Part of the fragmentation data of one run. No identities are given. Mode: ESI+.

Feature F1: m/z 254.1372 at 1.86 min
picco 84.960 int. 3
picco 102.969 int. 4
picco 105.071 int. 9
picco 120.080 int. 4
picco 127.007 int. 8
picco 145.018 int. 10
picco 163.027 int. 12
picco 174.985 int. 7
picco 176.938 int. 3
picco 181.039 int. 7
picco 198.930 int. 9
picco 203.943 int. 3
picco 204.949 int. 3
picco 216.939 int. 11
picco 234.951 int. 100
picco 235.952 int. 9
picco 236.129 int. 5
picco 236.951 int. 8

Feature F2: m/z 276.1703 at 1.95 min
picco 84.082 int. 7
picco 91.054 int. 7
picco 116.072 int. 7
picco 120.079 int. 7
picco 136.074 int. 6
picco 152.953 int. 5
picco 163.027 int. 6
picco 175.087 int. 9
picco 188.971 int. 5
picco 198.929 int. 9
picco 216.943 int. 17
picco 234.952 int. 100
picco 235.951 int. 13
picco 236.958 int. 10
picco 248.944 int. 5
picco 252.961 int. 37
picco 253.961 int. 7
picco 259.145 int. 11

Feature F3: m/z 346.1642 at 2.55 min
picco 84.082 int. 9
picco 86.098 int. 5
picco 101.061 int. 6
picco 110.072 int. 7
picco 116.069 int. 6
picco 129.103 int. 5
picco 136.077 int. 11
picco 152.067 int. 5
picco 184.073 int. 6
picco 185.081 int. 14
picco 186.091 int. 16
picco 246.112 int. 23
picco 256.135 int. 5
picco 259.090 int. 5
picco 284.130 int. 25
picco 285.135 int. 100
picco 286.141 int. 27
picco 346.165 int. 95

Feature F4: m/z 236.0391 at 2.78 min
picco 110.070 int. 5
picco 116.049 int. 14
picco 134.059 int. 25
picco 137.105 int. 5
picco 144.045 int. 22
picco 148.040 int. 8
picco 162.054 int. 100
picco 163.060 int. 11
picco 174.022 int. 5
picco 192.031 int. 6
picco 202.018 int. 5
picco 208.004 int. 5
picco 208.028 int. 6
picco 210.044 int. 18
picco 217.994 int. 4
picco 220.027 int. 13
picco 226.016 int. 5
picco 228.054 int. 11

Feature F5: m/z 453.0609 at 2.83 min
picco 86.099 int. 13
picco 130.088 int. 8
picco 162.056 int. 16
picco 202.015 int. 7
picco 208.063 int. 5
picco 220.028 int. 7
picco 228.055 int. 6
picco 238.041 int. 13
picco 245.186 int. 19
picco 246.006 int. 10
picco 246.190 int. 5
picco 254.033 int. 6
picco 256.049 int. 19
picco 264.019 int. 38
picco 282.029 int. 100
picco 283.030 int. 11
picco 300.039 int. 24
picco 453.059 int. 10

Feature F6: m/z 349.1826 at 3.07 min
picco 84.082 int. 13
picco 86.098 int. 8
picco 110.071 int. 8
picco 129.101 int. 8
picco 136.073 int. 10
picco 168.079 int. 10
picco 182.092 int. 11
picco 184.071 int. 8
picco 188.110 int. 9
picco 208.073 int. 10
picco 224.090 int. 10
picco 239.082 int. 10
picco 254.083 int. 10
picco 301.125 int. 10
picco 329.114 int. 8
picco 331.131 int. 15
picco 347.108 int. 12
picco 349.182 int. 100

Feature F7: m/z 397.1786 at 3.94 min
picco 135.116 int. 2
picco 147.073 int. 3
picco 148.075 int. 11
picco 163.102 int. 3
picco 164.108 int. 2
picco 176.106 int. 12
picco 188.106 int. 3
picco 190.124 int. 4
picco 192.137 int. 16
picco 204.103 int. 4
picco 216.140 int. 13
picco 234.149 int. 100
picco 235.152 int. 17
picco 355.074 int. 3
picco 373.085 int. 3
picco 377.280 int. 4
picco 391.100 int. 5
picco 395.234 int. 3

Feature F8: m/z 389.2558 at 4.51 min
picco 95.086 int. 4
picco 133.103 int. 4
picco 145.103 int. 3
picco 147.119 int. 3
picco 159.121 int. 3
picco 171.113 int. 3
picco 175.035 int. 2
picco 177.051 int. 3
picco 197.133 int. 4
picco 204.141 int. 3
picco 211.149 int. 3
picco 213.134 int. 3
picco 253.191 int. 4
picco 313.082 int. 3
picco 353.249 int. 13
picco 387.180 int. 3
picco 387.239 int. 11
picco 389.252 int. 100

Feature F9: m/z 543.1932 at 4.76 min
picco 184.075 int. 12
picco 413.224 int. 20
picco 425.181 int. 18
picco 427.217 int. 23
picco 428.219 int. 7
picco 431.246 int. 24
picco 443.188 int. 14
picco 445.227 int. 86
picco 446.231 int. 36
picco 451.493 int. 8
picco 461.193 int. 7
picco 463.238 int. 32
picco 464.238 int. 9
picco 525.186 int. 31
picco 526.185 int. 11
picco 540.326 int. 6
picco 541.315 int. 24
picco 543.195 int. 100

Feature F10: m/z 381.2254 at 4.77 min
picco 145.101 int. 5
picco 182.048 int. 25
picco 250.113 int. 9
picco 251.113 int. 6
picco 348.223 int. 5
picco 349.255 int. 6
picco 364.272 int. 5
picco 379.211 int. 7
picco 379.244 int. 10
picco 381.227 int. 100

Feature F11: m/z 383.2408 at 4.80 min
picco 81.071 int. 4
picco 135.082 int. 5
picco 182.048 int. 48
picco 183.051 int. 7
picco 194.050 int. 19
picco 250.111 int. 33
picco 251.115 int. 4
picco 293.213 int. 5
picco 340.195 int. 6
picco 349.248 int. 4
picco 355.088 int. 5
picco 363.265 int. 6
picco 364.278 int. 5
picco 365.262 int. 5
picco 367.182 int. 4
picco 381.225 int. 51
picco 381.273 int. 38
picco 383.240 int. 100

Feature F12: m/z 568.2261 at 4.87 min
picco 355.264 int. 5
picco 393.211 int. 9
picco 411.221 int. 38
picco 412.225 int. 11
picco 429.232 int. 37
picco 430.237 int. 10
picco 447.242 int. 46
picco 448.246 int. 11
picco 465.254 int. 15
picco 491.178 int. 10
picco 509.190 int. 20
picco 510.191 int. 5
picco 527.199 int. 100
picco 528.203 int. 28
picco 529.200 int. 9
picco 545.210 int. 51
picco 546.212 int. 13
picco 547.209 int. 5

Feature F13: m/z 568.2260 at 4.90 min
picco 355.263 int. 5
picco 393.211 int. 12
picco 411.221 int. 44
picco 412.223 int. 13
picco 429.231 int. 41
picco 430.234 int. 13
picco 447.242 int. 50
picco 448.245 int. 13
picco 465.252 int. 18
picco 466.256 int. 6
picco 491.178 int. 11
picco 509.188 int. 23
picco 510.191 int. 7
picco 527.199 int. 100
picco 528.202 int. 31
picco 529.200 int. 10
picco 545.210 int. 55
picco 546.214 int. 15

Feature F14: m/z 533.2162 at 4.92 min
picco 142.938 int. 100
picco 144.936 int. 6
picco 160.949 int. 4
picco 355.264 int. 6
picco 413.267 int. 15
picco 415.243 int. 16
picco 416.246 int. 5
picco 417.238 int. 23
picco 418.245 int. 8
picco 433.256 int. 5
picco 435.249 int. 24
picco 436.252 int. 4
picco 465.249 int. 3
picco 483.259 int. 6
picco 530.355 int. 4
picco 531.195 int. 4
picco 531.360 int. 5
picco 533.217 int. 23

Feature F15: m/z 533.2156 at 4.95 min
picco 142.938 int. 100
picco 144.934 int. 5
picco 160.950 int. 4
picco 355.259 int. 9
picco 413.269 int. 10
picco 415.242 int. 10
picco 417.240 int. 23
picco 418.246 int. 5
picco 433.255 int. 5
picco 435.248 int. 18
picco 436.253 int. 7
picco 447.244 int. 6
picco 465.252 int. 8
picco 483.261 int. 20
picco 484.265 int. 6
picco 530.352 int. 4
picco 531.365 int. 7
picco 533.222 int. 20

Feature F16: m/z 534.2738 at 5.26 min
picco 144.102 int. 7
picco 429.235 int. 24
picco 447.243 int. 51
picco 448.246 int. 17
picco 463.239 int. 13
picco 465.254 int. 100
picco 466.258 int. 26
picco 481.244 int. 16
picco 483.263 int. 57
picco 484.266 int. 14
picco 495.310 int. 6
picco 511.258 int. 25
picco 512.258 int. 9
picco 513.257 int. 6
picco 531.267 int. 6
picco 531.330 int. 11
picco 531.363 int. 15
picco 532.365 int. 10

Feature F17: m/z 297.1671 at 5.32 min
picco 81.069 int. 27
picco 93.071 int. 25
picco 95.086 int. 31
picco 119.084 int. 40
picco 121.100 int. 28
picco 131.086 int. 26
picco 161.134 int. 31
picco 169.103 int. 32
picco 181.015 int. 28
picco 215.068 int. 30
picco 241.048 int. 29
picco 269.045 int. 100
picco 297.171 int. 69

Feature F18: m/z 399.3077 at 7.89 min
picco 175.017 int. 4
picco 337.205 int. 11
picco 399.308 int. 100

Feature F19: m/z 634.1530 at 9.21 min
picco 223.065 int. 7
picco 224.067 int. 6
picco 225.046 int. 6
picco 226.953 int. 5
picco 227.039 int. 5
picco 285.012 int. 5
picco 287.005 int. 6
picco 301.060 int. 9
picco 302.057 int. 7
picco 355.072 int. 6
picco 356.073 int. 14
picco 357.070 int. 6
picco 358.066 int. 16
picco 359.058 int. 5
picco 361.039 int. 5
picco 373.098 int. 10
picco 374.098 int. 5
picco 634.152 int. 100

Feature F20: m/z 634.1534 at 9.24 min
picco 223.065 int. 18
picco 286.008 int. 10
picco 287.006 int. 12
picco 356.077 int. 17
picco 357.062 int. 21
picco 358.066 int. 24
picco 359.065 int. 19
picco 373.098 int. 11
picco 374.085 int. 10
picco 634.151 int. 100

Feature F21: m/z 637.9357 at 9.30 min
picco 87.044 int. 91
picco 226.948 int. 42
picco 390.853 int. 43
picco 617.405 int. 51
picco 635.156 int. 68
picco 636.146 int. 100

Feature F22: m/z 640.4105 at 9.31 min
picco 87.045 int. 15
picco 311.299 int. 6
picco 475.290 int. 5
picco 617.413 int. 6
picco 640.411 int. 100

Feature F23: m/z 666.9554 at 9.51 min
picco 87.045 int. 100
picco 117.090 int. 24
picco 203.128 int. 25
picco 646.419 int. 28
picco 664.458 int. 31

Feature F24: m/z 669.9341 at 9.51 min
picco 87.045 int. 12
picco 646.925 int. 7
picco 669.932 int. 100

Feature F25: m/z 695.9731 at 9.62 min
picco 87.046 int. 100
picco 117.089 int. 41
picco 200.123 int. 33
picco 203.129 int. 28

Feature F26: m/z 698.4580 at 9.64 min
picco 87.044 int. 19
picco 200.122 int. 5
picco 203.126 int. 3
picco 675.958 int. 5
picco 698.451 int. 100

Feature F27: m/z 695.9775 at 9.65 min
picco 87.043 int. 100
picco 203.129 int. 29
picco 204.131 int. 25
picco 675.454 int. 28

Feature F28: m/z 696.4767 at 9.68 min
picco 87.044 int. 100
picco 675.453 int. 26
picco 693.479 int. 31

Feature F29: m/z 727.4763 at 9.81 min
picco 87.045 int. 23
picco 203.127 int. 2
picco 261.174 int. 4
picco 533.336 int. 2
picco 704.465 int. 3
picco 705.481 int. 4
picco 707.445 int. 2
picco 724.815 int. 5
picco 725.154 int. 7
picco 725.493 int. 15
picco 725.827 int. 8
picco 727.472 int. 100

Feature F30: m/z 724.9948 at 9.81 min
picco 87.045 int. 100
picco 145.085 int. 16
picco 200.122 int. 22
picco 203.128 int. 47
picco 418.260 int. 15
picco 704.972 int. 20
picco 705.481 int. 20

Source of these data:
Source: Mus musculus
Acquired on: maXis
Preparation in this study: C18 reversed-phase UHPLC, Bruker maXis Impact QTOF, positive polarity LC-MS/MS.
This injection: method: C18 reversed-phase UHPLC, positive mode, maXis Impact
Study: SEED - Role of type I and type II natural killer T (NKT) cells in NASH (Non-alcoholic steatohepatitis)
